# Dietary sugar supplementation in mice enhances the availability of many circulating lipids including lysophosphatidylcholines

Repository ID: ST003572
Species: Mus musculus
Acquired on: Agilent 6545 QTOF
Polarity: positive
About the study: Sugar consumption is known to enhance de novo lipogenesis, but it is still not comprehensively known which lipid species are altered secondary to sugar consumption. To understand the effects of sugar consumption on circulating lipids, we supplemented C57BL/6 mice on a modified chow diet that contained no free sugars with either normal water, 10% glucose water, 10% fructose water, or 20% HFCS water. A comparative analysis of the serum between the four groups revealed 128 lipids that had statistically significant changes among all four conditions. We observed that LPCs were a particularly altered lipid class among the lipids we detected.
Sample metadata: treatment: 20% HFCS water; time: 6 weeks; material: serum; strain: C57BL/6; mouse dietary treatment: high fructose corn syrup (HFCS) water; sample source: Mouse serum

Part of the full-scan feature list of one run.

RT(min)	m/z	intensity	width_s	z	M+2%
23.28	808.7	8.0e2	7	1	-
23.28	969.7	5.1e2	13	-	-
23.28	909.8	1.0e3	3	-	-
23.28	864.8	1.0e3	2	-	-
23.28	799.7	5.5e2	4	1	-
23.28	768.7	5.0e2	12	1	-
23.28	1046.0	3.5e2	2	-	-
23.29	936.6	2.9e2	11	-	-
23.29	529.4	2.6e2	5	-	-
23.31	908.8	1.5e3	5	-	-
23.31	913.7	4.1e2	4	-	-
23.31	995.8	3.8e2	6	-	-
23.31	937.7	3.3e2	12	-	-
23.32	864.8	1.5e3	3	1	-
23.32	986.7	5.6e2	9	1	-
23.32	478.4	3.3e2	9	-	-
23.32	672.4	2.9e2	4	-	-
23.33	935.8	9.6e2	6	-	-
23.33	998.8	1.0e3	7	1	-
23.33	917.7	8.3e2	9	-	-
23.34	989.9	3.7e2	3	-	-
23.35	934.8	1.2e3	6	-	-
23.35	547.5	5.5e2	4	-	-
23.35	848.5	5.2e2	106	-	-
23.35	936.8	3.6e2	2	-	-
23.36	1042.9	1.3e3	8	1	-
23.36	867.7	6.7e2	6	1	-
23.36	549.5	3.7e2	8	-	-
23.37	977.8	1.0e3	7	-	-
23.37	995.9	7.6e2	6	-	-
23.37	1056.9	4.8e2	7	1	-
23.37	920.8	4.6e2	5	-	-
23.37	526.4	3.0e2	4	-	-
23.37	887.8	3.0e2	8	-	-
23.38	902.8	1.0e3	9	1	-
23.38	573.5	6.9e2	5	-	-
23.38	1009.9	3.9e2	2	-	-
23.38	964.8	3.2e2	4	-	-
23.38	893.7	9.7e2	2	-	-
23.38	850.8	4.9e2	6	-	-
23.39	748.5	3.4e2	10	-	-
23.39	678.5	2.7e2	4	-	-
23.39	744.5	2.6e2	6	-	-
23.40	575.5	1.0e3	8	1	-
23.40	1202.3	9.2e2	4	1	-
23.40	601.5	6.3e2	7	-	-
23.40	936.7	6.0e2	9	-	-
23.41	1229.3	5.8e2	4	1	-
23.41	960.8	3.4e2	6	-	-
23.42	928.8	1.4e3	8	1	-
23.42	962.7	5.5e2	6	1	-
23.43	893.7	1.1e3	3	1	-
23.43	934.9	7.1e2	5	1	-
23.43	914.8	4.6e2	8	1	-
23.43	1022.9	4.2e2	7	-	-
23.44	884.8	9.9e2	8	1	-
23.44	714.6	7.5e2	11	1	-
23.44	599.5	3.5e2	6	-	-
23.45	955.9	6.5e2	7	-	-
23.45	704.5	5.2e2	56	-	-
23.46	943.7	1.0e3	8	-	-
23.46	782.7	4.7e2	8	-	-
23.46	578.5	3.9e2	4	-	-
23.47	978.8	1.1e3	6	-	-
23.47	936.8	1.0e3	3	-	-
23.47	370.4	3.7e2	5	-	-
23.47	963.8	3.4e2	9	-	-
23.47	985.7	3.1e2	13	-	-
23.48	964.8	5.0e2	5	1	-
23.48	986.7	3.3e2	4	-	-
23.48	944.7	7.4e2	6	-	-
23.49	952.8	1.4e3	6	-	-
23.49	979.9	8.6e2	5	-	-
23.49	603.5	3.9e2	4	-	-
23.49	754.7	3.2e2	4	-	-
23.49	938.8	3.1e2	9	-	-
23.50	936.8	1.1e3	3	-	-
23.50	808.7	9.0e2	8	1	-
23.50	577.5	7.4e2	5	-	-
23.50	1012.7	4.9e2	7	1	-
23.50	429.4	4.1e2	16	-	-
23.51	1004.9	7.2e2	6	1	-
23.51	836.7	5.8e2	3	-	-
23.51	748.5	4.1e2	28	-	-
23.52	672.4	3.1e2	13	-	-
23.54	905.8	1.0e3	7	-	-
23.55	955.8	1.4e3	12	-	-
23.55	946.9	4.9e2	3	-	-
23.55	716.4	4.6e2	45	-	-
23.55	839.7	4.2e2	3	-	-
23.56	501.4	6.1e2	6	-	-
23.56	487.4	3.7e2	6	-	-
23.57	865.7	9.8e2	5	1	-
23.57	528.6	3.9e2	5	-	-
23.57	962.7	3.8e2	5	-	-
23.57	792.6	3.2e2	2	-	-
23.58	283.3	7.9e2	16	-	-
23.58	1044.9	7.0e2	8	1	-
23.58	891.7	6.3e2	4	-	-
23.58	515.4	4.9e2	9	-	-
